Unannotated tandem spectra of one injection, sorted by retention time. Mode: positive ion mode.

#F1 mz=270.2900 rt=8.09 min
104.0089;0.25,124.0864;0.29,131.0625;0.29,151.9991;0.38,170.0958;0.31,184.0890;0.21,197.0883;0.31,205.8548;0.43,210.0688;0.33,230.1442;1.00,232.1307;0.21,236.8833;0.39

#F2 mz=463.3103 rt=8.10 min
83.0124;0.09,107.0869;0.14,108.0918;0.06,110.0250;0.05,158.9579;0.05,170.0306;0.09,184.8917;0.05,209.0172;0.07,235.9692;0.10,241.9752;0.08,279.1642;0.10,315.0605;0.07,324.7986;0.06,326.9491;0.05,331.1448;0.08,338.1236;0.05,358.0535;0.06,369.1132;0.05,393.1114;0.05,403.2498;0.08,403.2827;0.06,415.8412;0.11,420.2173;0.05,461.2803;0.07,461.4051;0.12,463.3111;1.00

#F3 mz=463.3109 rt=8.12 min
95.0423;0.03,107.9582;0.03,120.9858;0.02,128.9563;0.04,134.9886;0.05,141.0964;0.03,175.0851;0.04,190.9134;0.03,207.2074;0.04,237.1103;0.03,239.1405;0.04,261.2579;0.03,268.9642;0.03,269.1883;0.08,271.9725;0.04,276.8930;0.03,293.2198;0.04,307.1557;0.03,321.0039;0.03,337.1148;0.03,378.0170;0.04,391.2044;0.03,403.2892;0.11,404.2897;0.04,449.3437;0.03,461.3154;0.05,461.3650;0.05,463.3106;1.00

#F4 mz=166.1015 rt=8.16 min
81.0421;0.02,82.0255;0.02,83.0615;0.02,84.0471;0.02,102.0610;0.02,107.0609;0.02,108.0088;0.01,124.0890;0.57,125.0723;0.07,126.0683;0.01,148.0912;0.06,149.0810;0.02,151.0170;0.02,166.1004;1.00

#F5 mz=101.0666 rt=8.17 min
83.0871;1.00,98.0101;0.50

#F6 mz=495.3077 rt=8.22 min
83.0722;0.08,123.0471;0.06,123.1306;0.08,163.1428;0.05,164.0806;0.05,184.8918;0.05,226.9484;0.06,233.0329;0.07,256.9111;0.06,313.2824;0.07,334.0156;0.07,337.1025;0.05,338.1000;0.07,339.2976;0.08,350.1259;0.05,378.7831;0.05,421.2324;0.06,437.0792;0.07,452.2032;0.06,459.3503;0.06,461.2678;0.07,462.7902;0.06,465.4140;0.05,491.1937;0.05,492.3726;0.05,492.4597;0.05,493.2323;0.05,493.4820;0.04,493.5240;0.07,495.3040;1.00

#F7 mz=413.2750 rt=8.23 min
109.1032;0.11,123.0589;0.04,128.1212;0.05,150.9786;0.06,183.0353;0.03,189.0108;0.04,206.8987;0.06,217.1032;0.04,237.1112;0.05,238.0943;0.04,242.9476;0.03,245.0295;0.04,276.9343;0.04,292.1489;0.04,295.1191;0.04,301.1470;0.11,307.9890;0.06,346.2567;0.05,393.9388;0.05,407.1190;0.03,411.3566;0.05,413.2734;1.00

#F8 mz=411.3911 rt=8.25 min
80.9499;0.05,82.9464;0.06,109.1029;1.00,110.1070;0.07,111.1098;0.06,127.1154;0.13,148.0625;0.07,151.0194;0.11,151.1584;0.05,155.0144;0.08,174.1922;0.05,201.0383;0.08,249.0036;0.06,249.1676;0.10,258.2514;0.05,261.1499;0.05,267.2682;0.11,274.9292;0.09,291.1616;0.05,292.0500;0.04,296.0764;0.05,309.2561;0.04,345.2423;0.06,351.4130;0.04,352.8138;0.05,365.3064;0.05,393.3759;0.13,395.3956;0.06,409.1838;0.07,409.3150;0.05,411.3883;0.06

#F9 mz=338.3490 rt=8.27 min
80.9477;0.04,81.0590;0.04,81.0748;0.08,83.0875;0.06,95.0874;0.13,97.0502;0.03,97.1021;0.09,107.0877;0.07,109.1029;0.05,111.0825;0.04,114.0967;0.05,114.1336;0.05,121.1039;0.04,122.1095;0.04,125.1335;0.04,126.1456;0.03,128.1099;0.08,135.1201;0.09,139.1147;0.04,142.1238;0.13,149.1364;0.06,178.0958;0.03,181.1608;0.03,185.1799;0.06,190.1009;0.03,191.1712;0.03,198.1881;0.04,208.1988;0.03,226.2262;0.11,233.2327;0.03,237.2452;0.05,241.2375;0.04,296.3369;0.04,321.3265;0.21,322.3205;0.03,338.3455;1.00

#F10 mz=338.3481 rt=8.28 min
81.0713;0.04,83.0873;0.07,84.0898;0.02,85.1017;0.05,95.0847;0.03,97.0669;0.04,97.1015;0.05,100.0782;0.02,109.1012;0.02,111.1161;0.05,114.0945;0.04,121.1044;0.06,123.1180;0.03,125.1339;0.02,128.1093;0.03,137.1349;0.03,139.1116;0.02,139.1518;0.03,142.1283;0.06,149.1345;0.03,163.1484;0.03,170.1604;0.05,170.1949;0.02,177.1650;0.03,184.1711;0.05,209.1918;0.02,233.2316;0.03,240.2399;0.02,241.1240;0.02,279.2732;0.02,282.2872;0.04,294.3100;0.02,303.3047;0.06,304.3137;0.04,321.3174;0.17,338.3479;1.00

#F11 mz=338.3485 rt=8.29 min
81.0702;0.03,83.0884;0.03,85.1041;0.03,86.0639;0.03,93.0711;0.02,95.0862;0.05,97.0988;0.05,107.1456;0.02,109.1015;0.04,111.0804;0.02,111.1189;0.04,114.0918;0.03,121.1033;0.04,128.1093;0.02,135.1163;0.02,142.1266;0.03,156.1422;0.03,157.0334;0.02,163.1479;0.04,170.1597;0.02,177.1603;0.02,184.1688;0.03,212.2095;0.02,226.2155;0.03,240.2369;0.03,254.2850;0.03,268.2663;0.04,296.2979;0.03,303.3107;0.06,304.2595;0.02,304.3131;0.02,321.2567;0.02,321.3254;0.13,322.3206;0.04,336.2207;0.02,338.3480;1.00

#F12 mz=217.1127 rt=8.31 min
80.9497;0.21,90.9795;0.08,116.9701;0.05,129.0574;0.06,160.0881;0.07,174.1090;0.10,177.1174;0.05,217.1111;1.00

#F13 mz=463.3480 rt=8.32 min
86.0614;0.03,89.0676;0.05,101.0686;0.04,117.0741;0.04,123.0435;0.04,153.0914;0.03,158.9703;0.09,183.0945;0.04,205.0343;0.03,218.9175;0.03,226.9168;0.03,226.9579;0.03,240.9565;0.03,247.2480;0.04,294.3213;0.08,304.0270;0.04,305.2504;0.03,318.1030;0.04,323.2638;0.03,327.8331;0.03,350.8177;0.03,359.1690;0.03,377.0778;0.03,384.7482;0.06,393.2659;0.03,394.9574;0.03,400.0284;0.03,414.7969;0.03,414.9813;0.04,418.8497;0.03,422.2558;0.03,426.2733;0.03,430.0046;0.03,459.3318;0.04,461.2422;0.04,463.3496;1.00

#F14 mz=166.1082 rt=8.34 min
83.0625;0.03,84.0474;0.03,107.0606;0.02,123.0902;0.02,124.0886;1.00,125.0735;0.08,125.0933;0.05,148.0895;0.13,149.0742;0.03,150.0735;0.03,160.0948;0.04

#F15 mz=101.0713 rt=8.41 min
100.0907;0.02,100.1128;0.10,100.8918;0.02,101.0510;0.03,101.0727;1.00

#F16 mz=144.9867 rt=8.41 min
85.0674;0.05,87.0198;0.03,104.0465;0.07,116.9811;0.05,121.9680;1.00,127.9677;0.04,131.9646;0.16,144.9852;0.24

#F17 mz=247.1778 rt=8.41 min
107.9651;0.10,124.0883;1.00,125.0907;0.08,136.1161;0.08,148.0799;0.05,166.1223;0.05,189.1141;0.05,190.0946;0.06,204.1308;0.07,229.0427;0.09,231.0762;0.11

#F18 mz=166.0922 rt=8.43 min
83.0658;0.07,85.0422;0.04,107.0621;0.07,108.0524;0.02,109.0676;0.03,123.0819;0.02,124.0885;1.00,125.0628;0.02,125.0876;0.13,126.0919;0.03,148.0884;0.05,149.1106;0.04

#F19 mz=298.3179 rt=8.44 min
87.9809;0.02,89.0641;0.03,125.0658;0.02,182.9009;0.03,184.8661;0.03,184.8922;0.18,201.1163;0.04,211.0663;0.03,215.1308;0.02,229.0120;0.02,240.2107;0.03,252.8805;0.07,253.1479;0.03,276.9061;0.02,296.2375;0.03,298.3170;1.00

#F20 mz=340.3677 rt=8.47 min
88.0783;0.06,135.1224;0.04,145.9845;0.07,156.1294;0.05,158.9662;0.04,162.9093;0.04,174.0160;0.05,183.0609;0.07,190.9057;0.05,192.0176;0.06,209.0778;0.06,209.1059;0.08,227.0295;0.06,236.1446;0.07,254.2518;0.07,338.1137;0.34,338.1378;0.32,338.2114;0.06,338.3506;0.13,340.3661;1.00

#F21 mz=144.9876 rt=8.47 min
86.0445;0.04,88.1186;0.06,104.0466;0.07,121.9682;1.00,122.9634;0.05,123.9660;0.06,131.9643;0.19,133.9650;0.03,144.9858;0.60

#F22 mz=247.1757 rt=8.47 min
82.0682;0.05,83.0644;0.04,87.0418;0.06,124.0898;1.00,147.0711;0.06,148.0937;0.12,162.1041;0.09,165.1143;0.06,172.0898;0.06,178.8979;0.07,187.1086;0.04,192.1187;0.06,200.8655;0.04,208.1401;0.06,214.8966;0.04,229.1165;0.04,231.2149;0.06,232.1230;0.05,247.1752;0.17

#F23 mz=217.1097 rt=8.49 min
90.9784;0.21,129.0639;0.07,148.0993;0.09,151.1227;0.10,163.0798;0.14,176.1237;0.07,178.1368;0.05,200.1298;0.07,217.1068;1.00

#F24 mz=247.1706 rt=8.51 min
95.0462;0.04,99.0534;0.04,107.9610;0.04,124.0636;0.05,124.0879;1.00,125.0962;0.04,136.0912;0.04,148.0869;0.11,165.1138;0.14,174.1031;0.03,178.8978;0.04,179.9834;0.04,187.0967;0.03,207.1444;0.03,220.0517;0.05,245.1082;0.03

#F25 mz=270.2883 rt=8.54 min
81.0750;0.52,107.0609;0.29,111.1173;0.34,121.0774;0.30,135.9716;0.26,149.0823;0.34,184.1169;0.45,184.8878;0.25,189.1099;0.26,198.1105;0.29,200.0830;0.22,211.0858;0.30,213.0478;0.43,215.1382;0.30,230.1361;1.00,230.2482;0.31,231.1204;0.73,233.2262;0.42,265.3072;0.35,265.9894;0.23

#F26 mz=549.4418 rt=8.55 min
85.1006;0.13,113.0968;0.12,137.1336;0.14,177.1095;0.13,184.8890;0.15,194.0850;0.13,216.9191;0.19,225.1696;0.13,231.1254;0.15,233.0276;0.14,262.8639;0.13,267.8513;0.15,273.9195;0.12,282.2812;0.37,302.2156;0.18,325.8116;0.16,342.7789;0.15,352.8016;0.15,411.2720;0.13,411.7651;0.14,447.3080;0.14,485.3051;0.13,490.2832;0.15,528.4631;0.13,531.4773;0.19,546.5265;0.17,547.3931;0.16,549.4453;1.00

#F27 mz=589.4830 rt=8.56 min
113.1086;0.05,169.0307;0.07,184.8873;0.12,189.1060;0.04,197.0572;0.05,216.9220;0.04,225.9097;0.05,253.9339;0.04,255.9313;0.04,260.9522;0.06,295.8925;0.04,297.1631;0.04,301.0129;0.04,302.9487;0.04,310.3140;0.09,311.0733;0.06,320.8666;0.05,321.9180;0.05,331.9440;0.04,333.8528;0.06,343.1615;0.06,351.7968;0.04,362.8603;0.05,381.2446;0.05,421.3328;0.04,446.7250;0.05,456.8472;0.06,468.2329;0.04,586.4613;0.08,587.2841;0.06,587.3776;0.05,587.5449;0.08,589.4845;1.00

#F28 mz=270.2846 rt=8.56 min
85.1006;0.22,135.0043;0.35,145.0957;0.31,148.0861;1.00,149.0674;0.31,157.1209;0.35,184.8894;0.27,187.1227;0.23,189.1147;0.39,230.0961;0.28,230.1426;0.92,231.1304;0.58,254.1422;0.26,254.2386;0.46,264.9865;0.27

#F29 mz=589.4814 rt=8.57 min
80.9463;0.08,90.9781;0.07,117.0920;0.06,121.0648;0.07,153.0897;0.07,168.0385;0.07,182.8959;0.05,191.0192;0.09,203.1853;0.06,234.0250;0.06,252.8802;0.11,253.9315;0.05,272.0612;0.06,284.8121;0.07,299.2955;0.05,301.1028;0.07,307.8376;0.07,310.3178;0.09,318.1689;0.08,335.1408;0.07,346.7857;0.06,350.7860;0.05,386.9605;0.05,424.7372;0.10,468.8676;0.05,494.3085;0.09,520.2618;0.05,545.0027;0.06,573.2296;0.08,586.2067;0.05,586.3970;0.06,586.4822;0.08,587.4230;0.09,587.5114;0.12,587.5671;0.16,589.4820;1.00

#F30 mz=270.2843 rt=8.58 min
125.0179;0.28,188.0771;0.23,201.9649;0.43,203.0350;0.25,214.1268;0.30,226.0942;0.22,230.1413;1.00,230.8946;0.20,231.1221;0.52,255.1572;0.22

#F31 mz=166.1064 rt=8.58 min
80.9484;0.02,81.0421;0.03,82.9429;0.04,84.0473;0.04,85.0405;0.02,107.0575;0.09,109.0731;0.03,123.0894;0.02,124.0858;1.00,125.0825;0.16,148.0611;0.03,148.0856;0.09,149.0797;0.03,151.0103;0.03

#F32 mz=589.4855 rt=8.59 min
91.0553;0.05,101.0713;0.07,151.9976;0.06,168.0416;0.06,175.1346;0.06,185.8805;0.07,215.1152;0.06,217.9487;0.05,252.8681;0.04,263.9546;0.05,282.9679;0.06,284.8128;0.09,286.0747;0.06,295.8647;0.04,302.8170;0.05,313.1599;0.04,321.9299;0.09,327.9888;0.05,331.9417;0.04,344.1796;0.07,345.2014;0.07,352.8917;0.05,359.2297;0.05,360.0485;0.04,368.9498;0.05,378.1498;0.04,386.9815;0.06,410.8893;0.05,445.2533;0.06,464.2274;0.06,494.8911;0.09,551.4033;0.06,587.4082;0.08,587.4661;0.14,587.5393;0.11,589.4780;1.00

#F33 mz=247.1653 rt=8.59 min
104.0116;0.08,124.0854;1.00,125.0905;0.19,135.9690;0.05,142.9798;0.07,149.0967;0.06,163.0957;0.05,163.9681;0.07,165.1155;0.12,204.9109;0.04,206.1179;0.05,206.1362;0.10,247.1646;0.12

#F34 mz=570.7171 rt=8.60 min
81.0330;0.18,117.0901;0.08,121.1011;0.08,124.1242;0.06,133.0993;0.10,135.1147;0.19,151.8961;0.11,175.0824;0.07,175.1117;0.09,184.8930;0.21,186.1234;0.08,226.9555;0.13,229.1527;0.08,231.2100;0.10,232.2096;0.11,233.1765;0.07,244.1618;0.07,249.2105;0.06,250.2188;0.06,251.2345;0.07,265.2500;0.11,267.1762;0.10,267.2307;0.16,280.1761;0.07,284.8108;0.10,300.2849;0.09,314.2718;0.08,318.8899;0.07,357.9993;0.08,513.4683;0.08,527.3549;0.11,531.4702;0.22,532.4525;0.08,555.4036;0.07,568.5797;0.10,570.7211;1.00

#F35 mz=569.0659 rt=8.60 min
87.0410;0.33,90.9796;0.30,95.0882;0.64,97.1012;0.31,99.0778;0.56,107.9673;0.33,115.0721;0.30,120.0825;0.41,122.1069;0.41,135.1167;0.46,158.9659;0.73,184.8880;1.00,186.1228;0.48,189.1622;0.36,192.0075;0.33,215.0310;0.38,219.0715;0.27,226.9259;0.37,226.9469;0.50,239.9687;0.48,244.1808;0.73,264.2642;0.47,265.2159;0.29,282.2963;0.27,283.2323;0.34,283.2896;0.48,302.1982;0.28,310.3148;0.56,474.8669;0.28,507.0303;0.32,513.4753;0.33,516.3184;0.30,525.3506;0.30,531.4012;0.39,531.4780;0.82,567.3010;0.34

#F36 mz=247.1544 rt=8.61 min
87.9794;0.05,116.9862;0.03,123.0892;0.03,124.0859;1.00,125.0918;0.02,148.0842;0.11,149.0897;0.03,152.0277;0.03,165.1139;0.06,175.1275;0.04,180.9180;0.03,202.1202;0.03,206.1416;0.06

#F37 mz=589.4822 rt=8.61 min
80.9475;0.06,97.1017;0.06,151.9997;0.06,184.8706;0.05,184.8866;0.05,203.0645;0.05,226.9542;0.12,229.9571;0.06,231.9241;0.06,252.8514;0.06,271.1264;0.08,273.2040;0.06,280.7917;0.07,284.8133;0.08,295.2617;0.06,307.3145;0.09,309.3237;0.06,324.9379;0.08,342.1116;0.05,343.7693;0.05,344.1705;0.08,361.0333;0.05,368.9526;0.06,382.8755;0.06,410.7652;0.06,421.9979;0.06,430.8031;0.08,442.3051;0.06,456.7075;0.06,473.8325;0.05,479.3966;0.05,495.9565;0.06,531.4373;0.05,587.4778;0.08,587.5476;0.13,589.4777;1.00

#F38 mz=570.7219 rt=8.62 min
81.0303;0.12,95.0824;0.09,105.9619;0.05,107.0789;0.05,109.1045;0.08,110.1041;0.08,117.0947;0.08,121.1020;0.06,123.1123;0.07,135.1193;0.08,148.1331;0.06,152.1502;0.05,184.8928;0.10,186.1316;0.07,200.9506;0.06,231.2095;0.07,233.0318;0.08,244.1632;0.06,249.2191;0.07,265.2501;0.07,266.2578;0.07,267.1734;0.05,275.8854;0.05,276.9507;0.05,284.8080;0.10,336.9273;0.11,371.2341;0.06,424.7387;0.05,487.3139;0.06,514.4824;0.07,531.4821;0.09,532.4957;0.15,533.4722;0.08,545.3701;0.07,570.7236;1.00

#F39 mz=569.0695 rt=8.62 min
81.0312;0.34,81.0732;0.30,87.0424;0.36,93.0702;0.35,95.0863;0.50,101.0963;0.35,117.0954;0.26,121.0988;0.93,135.1168;0.22,149.1301;0.37,175.1336;0.36,175.1480;0.45,186.1261;0.25,198.1162;0.25,215.1344;0.20,225.0746;0.20,231.2112;0.22,244.1689;0.66,247.8274;0.37,249.1996;0.30,251.1033;0.23,267.2355;0.28,273.1822;0.27,282.2755;0.38,299.2848;0.22,310.3071;0.27,325.2171;0.26,399.2020;0.20,439.3198;0.35,513.4898;0.25,531.4752;1.00,532.4865;0.51,567.3941;0.30,567.5149;0.35

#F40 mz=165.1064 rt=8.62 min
81.0431;0.07,83.0620;0.05,84.0472;0.06,107.0606;0.03,112.0538;0.04,123.0963;0.05,124.0867;1.00,125.0697;0.08,125.0884;0.09,133.0550;0.03,148.0870;0.30,149.0898;0.06

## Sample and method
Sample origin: Homo sapiens
Mass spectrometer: impact
Preparation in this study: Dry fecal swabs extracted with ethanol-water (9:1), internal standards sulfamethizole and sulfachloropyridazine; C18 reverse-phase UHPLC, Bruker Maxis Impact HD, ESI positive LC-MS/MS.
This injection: method: C18 reverse phase, ESI positive, Maxis Impact HD; time: day 0; material: feces; clinical group: healthy; extract: ethanol-water (9:1)
Project: Malawi Legume Study
